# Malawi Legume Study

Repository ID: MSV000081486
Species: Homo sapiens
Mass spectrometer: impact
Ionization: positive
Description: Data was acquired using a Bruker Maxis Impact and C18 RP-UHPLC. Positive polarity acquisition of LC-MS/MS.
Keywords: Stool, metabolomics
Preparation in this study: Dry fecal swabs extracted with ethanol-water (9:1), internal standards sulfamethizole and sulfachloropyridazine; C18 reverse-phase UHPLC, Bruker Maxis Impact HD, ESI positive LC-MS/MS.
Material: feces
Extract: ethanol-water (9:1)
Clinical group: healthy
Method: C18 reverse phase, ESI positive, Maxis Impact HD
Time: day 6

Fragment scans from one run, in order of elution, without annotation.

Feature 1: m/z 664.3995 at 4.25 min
87.043/224;89.059/754;102.063/120;131.067/144;133.086/1000;135.082/110;146.091/166;155.102/135;161.117/114;175.095/169;177.115/350;199.125/114;221.140/356;231.110/114;243.159/114;253.942/135;283.146/117;411.904/126;538.464/147;547.337/126;622.028/319;623.035/120;629.971/135;641.496/123;641.528/126;660.728/147;660.986/147;661.384/114

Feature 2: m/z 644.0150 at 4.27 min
87.045/68;124.078/58;133.085/187;147.011/58;177.111/121;196.927/57;221.137/64;227.929/57;228.912/53;231.935/82;251.143/72;321.041/60;325.064/53;334.974/62;357.889/57;360.671/60;399.320/68;413.312/53;490.219/62;513.422/62;518.995/86;558.796/70;568.833/74;602.022/115;622.019/62;641.005/133;641.503/64;644.008/1000

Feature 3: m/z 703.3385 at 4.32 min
164.067/117;177.110/117;206.082/142;212.104/100;243.152/97;269.126/100;289.122/92;290.100/317;292.107/150;299.142/169;343.169/395;344.162/181;392.206/89;413.147/89;415.195/239;420.191/89;455.185/92;464.229/103;475.978/89;541.979/103;578.257/122;589.298/239;590.308/128;591.303/225;592.180/97;602.024/167;643.967/94;644.017/1000

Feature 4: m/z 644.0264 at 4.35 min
80.054/147;87.042/155;89.059/634;133.086/673;134.085/177;144.078/142;146.093/198;155.100/138;166.091/190;177.112/1000;191.131/159;221.141/142;230.143/155;236.124/164;265.140/177;319.009/142;331.175/138;541.781/151;546.271/142;551.555/172;566.875/172;571.195/155;579.613/198;583.442/177;602.026/224;641.000/586;641.508/323;642.376/142

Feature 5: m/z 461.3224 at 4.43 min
104.068/30;115.076/32;128.071/36;129.103/29;145.102/28;159.123/33;181.140/35;207.044/29;216.005/50;240.146/34;240.951/42;268.121/29;274.036/30;287.130/34;292.874/30;299.151/80;309.257/29;336.202/30;384.376/30;401.236/32;402.877/39;421.204/46;435.502/33;441.339/35;458.073/30;458.813/61;459.082/39;461.321/1000

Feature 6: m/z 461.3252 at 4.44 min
121.100/32;122.054/38;141.068/37;153.132/41;173.118/34;175.109/34;184.006/44;205.105/38;218.992/34;227.106/49;255.154/43;283.232/44;293.022/44;293.213/32;298.916/32;310.306/38;331.123/35;334.655/46;337.202/38;357.020/35;368.898/35;369.020/46;392.965/44;393.088/63;450.326/37;458.804/35;459.047/43;461.321/1000

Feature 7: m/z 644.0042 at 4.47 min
99.988/68;147.041/90;149.133/70;190.905/53;197.044/53;232.917/51;290.168/57;306.118/64;317.084/53;353.197/75;357.177/64;406.808/66;460.952/57;462.126/51;525.115/62;535.616/62;582.177/57;592.257/57;600.906/51;602.038/90;603.079/53;618.026/59;637.985/53;638.351/57;640.926/88;641.010/198;642.305/62;644.009/1000

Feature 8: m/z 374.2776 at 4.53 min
119.085/36;145.101/46;159.117/53;161.133/32;199.149/52;213.163/64;227.144/31;227.180/41;239.180/90;245.154/83;254.203/48;273.185/37;337.253/60;355.264/1000;356.267/246;374.277/93

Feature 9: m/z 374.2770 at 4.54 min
145.101/62;159.116/49;173.132/39;185.132/34;199.147/50;213.164/49;227.177/44;239.180/98;245.154/87;254.203/59;337.255/56;355.264/1000;356.266/290;357.268/33;374.276/106

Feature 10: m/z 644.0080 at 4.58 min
93.071/51;165.092/79;168.032/55;178.940/48;188.923/51;195.011/75;224.020/46;225.011/50;248.913/60;269.137/51;285.115/48;288.926/44;311.238/44;313.016/56;319.139/44;335.175/53;389.982/46;399.326/51;504.025/60;542.352/51;574.984/51;584.006/50;602.025/162;611.105/58;620.575/84;622.031/56;641.007/214;644.014/1000

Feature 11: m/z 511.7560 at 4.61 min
121.103/86;129.056/37;145.100/31;175.150/46;182.998/34;189.006/53;198.030/33;203.022/48;203.180/58;229.198/49;237.028/51;253.047/33;279.040/84;280.058/39;335.025/84;425.098/56;427.211/33;481.090/104;482.094/50;491.243/52;491.747/52;499.096/34;500.187/36;500.247/1000;500.749/607;501.249/179;502.244/54;511.758/108

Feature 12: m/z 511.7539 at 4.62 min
93.072/38;135.117/43;177.162/34;185.014/66;229.195/56;273.026/45;279.040/58;287.039/36;293.017/69;335.035/49;425.100/57;481.057/37;481.088/130;482.093/37;491.238/100;491.749/44;491.959/31;500.247/1000;500.752/546;501.246/117;501.705/35;501.746/70;511.755/70

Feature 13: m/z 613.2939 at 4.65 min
81.075/288;180.102/432;190.079/280;195.957/331;202.083/1000;233.091/254;303.174/381;311.134/398;312.141/280;313.151/763;381.306/508;383.334/525;384.099/254;384.329/305;395.214/297;401.347/847;413.237/415;431.249/280;446.112/288;467.151/305;490.217/398;493.187/415;511.210/551;529.210/915;539.087/280;552.228/314;589.744/305;611.336/381

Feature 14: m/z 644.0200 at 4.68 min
125.994/75;135.077/65;177.124/72;248.875/97;253.038/75;271.896/119;288.930/109;297.121/67;332.187/90;337.200/65;348.048/65;353.207/67;364.308/97;373.069/85;417.325/67;435.171/72;458.262/65;474.227/65;523.770/82;525.027/65;529.195/65;532.817/70;586.601/70;598.046/70;602.013/107;640.959/75;641.011/152;644.012/1000

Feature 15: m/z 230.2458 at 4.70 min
109.100/71;158.970/82;175.901/60;184.966/84;207.033/103;230.249/1000

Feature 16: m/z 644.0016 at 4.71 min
141.072/470;150.066/588;164.044/470;206.905/608;212.923/431;221.142/941;229.163/588;283.222/510;325.175/470;354.105/451;386.684/666;435.976/490;497.997/568;503.197/490;503.239/549;535.619/451;575.265/647;579.936/686;581.191/451;600.978/510;602.030/686;612.150/451;624.070/451;629.059/451;640.979/784;641.018/765;641.442/490;641.498/1000

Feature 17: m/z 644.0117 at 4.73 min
84.082/54;99.988/54;123.082/54;144.074/77;147.045/54;159.101/52;215.927/72;246.978/50;256.015/48;270.851/50;272.161/66;278.867/50;305.078/48;311.944/50;373.204/56;383.314/60;387.013/48;393.987/72;454.000/58;499.212/50;546.309/68;563.653/54;591.060/68;601.761/58;602.017/120;641.003/170;641.500/58;644.010/1000

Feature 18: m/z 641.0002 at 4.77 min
150.913/625;158.096/482;159.022/411;177.054/429;181.031/429;201.170/500;215.052/447;215.127/482;221.126/536;277.222/661;284.999/411;297.153/607;306.944/572;328.254/572;339.190/572;369.150/411;478.253/625;479.194/464;517.993/447;525.202/429;530.718/607;563.018/429;585.666/429;589.932/625;602.023/1000;626.106/464;637.352/589;637.993/554

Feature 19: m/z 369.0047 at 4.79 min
84.042/524;103.079/413;109.102/397;206.195/413;225.933/476;226.972/428;230.930/413;250.912/428;261.018/571;265.939/524;283.092/444;289.943/413;299.960/397;304.950/603;309.000/444;313.891/508;318.179/825;322.157/413;322.740/413;335.696/444;339.693/508;348.008/381;348.709/635;349.013/1000

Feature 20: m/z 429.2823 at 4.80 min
85.030/93;97.988/61;149.105/84;154.119/70;159.006/76;166.087/61;219.041/61;242.934/61;248.888/58;256.951/78;269.222/78;287.944/58;291.173/76;307.073/70;308.208/70;309.025/61;328.998/67;335.008/128;351.307/78;375.226/61;388.243/64;408.044/90;409.041/64;413.306/113;414.651/87;415.270/64;427.152/119;429.280/1000

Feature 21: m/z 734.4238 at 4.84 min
104.107/94;159.013/74;172.073/84;172.090/100;188.104/97;200.108/84;236.112/113;236.978/103;239.015/103;267.120/81;270.943/81;303.154/132;317.135/97;357.278/77;465.000/77;482.813/77;545.269/94;569.932/97;595.262/81;645.951/84;680.365/97;690.194/81;699.404/103;701.284/90;731.939/103;732.399/158;732.768/97;734.424/1000

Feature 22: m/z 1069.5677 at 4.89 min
127.039/120;145.050/155;147.064/111;173.131/85;177.161/94;203.183/87;205.163/76;215.185/139;217.197/102;239.138/83;291.084/105;392.415/78;405.352/303;406.352/81;423.364/1000;424.375/214;567.410/207;568.378/83;568.415/122;585.444/81;725.423/83;726.433/81;731.464/78;743.438/96;923.510/146;969.445/81;1001.687/89;1069.569/198

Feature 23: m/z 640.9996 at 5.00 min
87.048/780;119.045/780;136.013/683;142.936/756;190.927/853;200.074/609;251.047/609;274.850/658;297.256/585;301.007/585;330.740/975;375.019/609;379.209/683;383.196/561;393.989/780;441.146/756;443.470/829;445.973/585;455.027/731;470.079/609;478.002/975;479.100/707;501.038/634;543.828/902;561.135/731;562.013/1000;595.030/609;602.016/927

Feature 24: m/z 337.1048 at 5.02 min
90.978/21;145.030/19;161.138/17;165.087/20;179.997/21;185.051/16;198.249/36;212.920/15;221.133/13;229.065/14;234.219/14;244.906/21;247.083/18;262.938/18;283.780/19;291.101/14;291.119/17;292.898/18;294.963/16;296.947/15;315.150/15;316.123/17;330.135/28;330.893/15;331.216/28;335.173/19;335.221/32;337.104/1000

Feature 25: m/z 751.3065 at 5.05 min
113.063/92;160.998/75;217.132/98;231.103/92;240.130/105;295.186/75;297.034/95;335.083/111;338.022/108;400.953/85;409.848/111;437.154/154;437.195/1000;438.199/348;439.199/105;448.037/82;521.431/79;538.372/92;552.987/85;648.321/92;648.424/75;657.630/75;675.720/85;687.014/102;710.933/98;711.918/111;721.624/95;732.356/79

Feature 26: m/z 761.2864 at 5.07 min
126.958/97;140.998/108;184.068/118;185.163/87;199.075/108;240.127/104;246.059/83;248.981/87;256.162/115;284.148/87;285.081/118;299.139/868;300.141/149;346.243/87;351.099/163;395.184/83;463.168/108;475.172/1000;476.178/337;494.870/90;571.276/97;622.000/104;625.098/87;640.240/90;689.597/101;706.687/122;706.930/94;728.032/146

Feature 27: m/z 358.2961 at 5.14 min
85.029/201;91.052/65;97.098/78;107.087/65;119.008/78;138.138/78;149.132/65;163.150/85;175.117/72;182.128/78;185.095/89;196.141/65;203.144/65;205.962/65;214.910/78;229.122/72;229.910/75;252.121/82;261.072/96;267.135/78;284.199/68;299.212/82;311.270/89;319.994/85;323.229/85;339.231/113;356.281/167;358.292/1000

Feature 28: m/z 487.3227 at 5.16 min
148.024/67;215.041/96;237.038/70;264.973/80;272.120/102;338.113/121;358.282/89;375.280/70;402.255/76;411.192/80;413.205/80;426.340/99;427.132/67;429.214/70;433.939/89;435.058/73;438.275/83;445.279/76;447.230/134;448.228/108;449.194/92;465.136/73;467.270/73;471.141/178;484.308/70;484.357/83;485.465/70;487.323/1000

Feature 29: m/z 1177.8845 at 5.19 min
357.279/1000;358.282/219;375.289/101;785.593/287;786.593/183;787.604/58

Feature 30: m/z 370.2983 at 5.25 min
85.026/297;99.987/101;180.099/115;182.969/119;207.954/119;212.026/112;226.093/98;229.921/112;247.932/122;255.861/98;259.029/112;269.173/105;283.945/136;297.994/147;298.990/94;308.002/122;309.998/126;312.214/98;313.933/112;327.878/122;331.942/115;335.959/115;338.004/101;349.004/150;350.021/185;355.951/203;370.297/1000

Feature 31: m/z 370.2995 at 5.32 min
85.028/1000;116.068/176;143.002/136;144.108/181;149.135/226;201.159/141;229.921/186;254.923/171;268.263/221;301.153/131;307.996/171;308.981/146;311.221/301;329.385/131;330.237/156;339.762/181;347.989/226;348.683/171;348.995/211;349.126/201;349.363/166;349.992/141;356.198/256;357.210/131;368.223/166;368.265/271

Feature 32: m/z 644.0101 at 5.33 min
84.082/31;139.997/32;159.096/38;165.093/49;166.088/30;190.094/30;197.054/44;286.991/45;291.050/32;303.130/33;321.122/32;358.241/33;414.165/33;423.999/41;432.254/32;437.654/42;439.047/36;462.254/33;500.712/41;515.188/35;526.014/36;536.051/35;614.090/31;622.058/38;625.091/38;634.309/39;640.341/30;644.012/1000

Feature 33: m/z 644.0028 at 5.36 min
83.058/71;102.065/74;165.032/54;198.078/59;289.902/64;289.947/71;292.876/56;317.064/61;391.979/59;399.966/66;439.493/98;465.237/103;474.239/64;474.685/64;532.941/88;549.075/61;564.267/81;565.052/64;567.581/59;573.731/74;597.083/61;614.919/83;618.986/69;625.258/59;627.334/56;641.002/221;641.502/74;644.007/1000

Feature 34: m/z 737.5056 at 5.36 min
113.963/82;120.080/117;251.051/67;281.934/67;298.989/76;333.203/85;344.217/85;375.128/82;394.293/88;420.167/88;437.977/94;454.526/70;474.240/88;513.317/70;517.084/73;541.021/67;571.205/70;592.998/70;593.193/73;593.285/82;608.404/67;617.954/79;622.065/88;623.967/94;641.112/99;648.891/76;691.026/88;737.501/1000

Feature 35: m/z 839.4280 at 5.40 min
102.052/73;156.928/73;279.997/79;286.164/103;286.989/85;339.219/79;355.210/88;372.942/82;422.138/73;476.414/85;478.734/85;494.788/73;496.993/100;509.157/69;518.928/69;630.789/69;646.153/91;677.186/109;677.371/130;713.867/66;726.420/69;739.012/73;760.890/85;767.432/69;780.949/91;809.678/79;820.970/66;839.420/1000

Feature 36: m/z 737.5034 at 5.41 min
125.002/14;129.102/15;150.892/11;178.142/14;203.026/10;237.965/10;240.885/15;263.097/13;273.164/9;321.016/13;327.135/18;330.012/14;348.118/10;397.288/12;428.191/17;429.207/21;493.049/17;535.056/10;545.202/12;622.052/10;662.050/13;676.182/12;718.307/11;733.076/13;733.544/25;735.432/10;735.545/10;737.503/1000

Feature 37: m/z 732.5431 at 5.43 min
115.076/295;117.072/273;117.092/682;165.029/295;184.077/580;197.086/352;237.040/364;291.222/307;314.114/261;320.119/489;322.268/273;339.093/261;343.181/261;349.002/307;349.275/443;358.299/318;364.651/330;450.362/318;450.439/409;469.302/352;571.177/352;623.453/284;695.055/295;697.001/307;707.042/273;716.541/409;729.079/295;732.539/1000

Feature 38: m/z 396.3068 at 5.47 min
81.070/70;85.026/290;103.040/93;104.019/82;111.114/73;123.059/70;125.084/87;141.166/59;149.134/82;157.043/149;167.028/59;185.948/59;195.113/82;272.993/68;285.070/73;305.954/65;307.993/70;337.208/82;338.211/65;354.976/76;357.216/68;367.009/73;373.193/104;375.242/90;379.305/104;385.099/70;394.297/363;396.312/1000

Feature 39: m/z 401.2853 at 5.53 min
80.948/44;85.029/48;109.099/48;115.960/75;133.059/46;133.963/52;136.044/54;175.115/77;177.020/50;177.087/52;209.064/50;234.961/75;247.929/65;276.991/46;294.902/44;324.831/48;328.994/52;347.031/50;351.010/56;355.955/75;356.986/163;360.886/50;366.998/178;377.011/44;382.024/50;387.014/54;388.001/44;401.286/1000

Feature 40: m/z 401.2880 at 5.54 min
74.936/50;99.044/76;115.960/57;133.969/57;140.984/40;165.941/47;178.997/35;179.017/45;184.118/35;189.945/47;255.816/57;275.148/69;288.929/37;297.071/44;315.939/54;339.145/57;339.231/44;346.999/84;351.001/57;353.999/42;363.135/50;367.016/77;368.996/49;377.000/116;381.112/45;382.004/55;399.308/61;401.289/1000

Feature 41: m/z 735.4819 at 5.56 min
111.079/101;135.072/107;184.068/88;242.022/71;270.953/68;299.272/91;299.960/78;303.139/81;334.857/68;336.163/97;339.663/123;351.085/71;355.092/71;366.877/97;392.396/97;403.960/101;411.728/84;424.013/78;469.228/101;494.244/110;570.597/84;575.087/88;650.973/88;652.119/75;695.643/71;704.255/75;713.019/71;735.485/1000

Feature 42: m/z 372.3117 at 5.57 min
85.028/849;86.033/84;138.991/114;144.103/79;161.949/64;191.949/82;229.920/156;243.943/64;245.945/99;247.930/126;248.931/64;255.253/74;268.267/84;297.984/64;313.231/106;317.993/64;331.975/82;338.997/84;349.023/87;351.935/67;353.953/89;358.014/186;360.012/181;360.223/69;370.293/297;372.308/1000

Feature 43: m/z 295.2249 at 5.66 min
85.030/35;95.089/64;110.978/48;111.117/45;121.103/106;135.110/31;136.077/42;136.931/43;149.136/29;151.111/31;153.986/29;155.111/29;157.085/45;171.093/52;196.141/40;199.026/59;199.169/38;217.003/45;237.201/45;239.131/52;255.230/123;259.121/33;261.258/33;281.067/38;289.113/42;293.153/36;293.217/45;295.224/1000

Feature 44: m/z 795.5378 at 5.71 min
104.105/24;105.032/24;120.081/34;157.086/25;159.013/33;162.939/26;186.076/27;201.021/33;220.024/28;235.170/29;258.054/24;265.273/26;448.984/30;493.470/28;538.413/27;538.516/49;556.390/25;589.942/31;644.000/25;658.318/25;693.608/36;729.928/26;748.981/27;750.000/33;756.274/26;757.031/37;791.992/28;795.550/1000

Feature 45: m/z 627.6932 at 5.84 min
123.042/40;127.987/36;151.113/37;184.049/175;220.041/39;235.069/40;244.927/43;245.943/69;288.926/60;292.948/40;317.179/193;317.688/84;329.964/45;375.991/39;385.353/40;397.270/45;415.961/55;471.074/45;480.011/39;492.890/49;520.345/43;522.181/39;560.020/91;602.947/49;622.047/40;624.038/1000;624.322/37;625.036/130

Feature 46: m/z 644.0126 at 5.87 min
181.011/57;190.953/39;200.035/47;240.889/54;265.009/39;299.051/40;311.945/40;317.063/147;338.973/51;354.981/47;355.307/39;378.207/39;385.312/51;416.896/40;438.340/44;489.261/40;543.108/42;554.149/47;557.291/89;558.274/66;558.960/47;582.142/40;616.245/47;617.509/40;641.007/96;641.530/73;642.372/89;644.009/1000

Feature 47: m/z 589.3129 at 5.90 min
178.090/69;180.104/411;210.091/77;214.145/80;214.985/93;259.102/77;272.842/83;273.161/91;280.155/91;289.153/77;293.135/77;299.086/69;299.141/245;300.145/75;301.155/1000;302.161/136;303.159/96;336.651/125;337.210/83;343.096/107;343.169/368;345.163/69;406.213/91;464.222/91;466.235/131;467.251/141;525.345/83;558.035/93

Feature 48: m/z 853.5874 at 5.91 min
86.097/23;192.967/36;200.004/22;294.255/23;316.333/22;328.048/27;336.244/32;362.159/35;374.937/23;407.369/24;482.947/23;510.616/24;521.539/23;537.936/24;542.339/23;545.274/26;633.713/23;650.296/27;653.069/23;657.142/31;659.949/23;698.504/23;699.088/29;766.447/35;780.428/25;851.662/27;851.986/25;853.585/1000

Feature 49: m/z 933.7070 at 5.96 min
243.091/54;261.102/50;319.194/67;337.206/442;338.209/73;343.221/90;355.216/935;356.220/182;373.227/104;635.457/1000;636.459/382;637.456/75

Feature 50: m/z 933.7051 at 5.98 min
243.097/48;261.097/57;319.193/60;337.206/399;338.210/83;343.213/56;355.216/1000;356.221/164;373.228/97;374.221/34;635.458/811;636.458/359;637.460/78

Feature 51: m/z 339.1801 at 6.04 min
114.053/34;115.054/47;145.095/68;157.101/62;163.058/62;190.964/49;211.268/64;214.985/64;247.974/47;267.719/40;276.264/55;284.134/43;289.959/36;291.880/49;308.900/40;331.174/62;333.086/64;335.241/62;337.033/40;337.106/1000;337.198/104;337.255/60;337.340/64
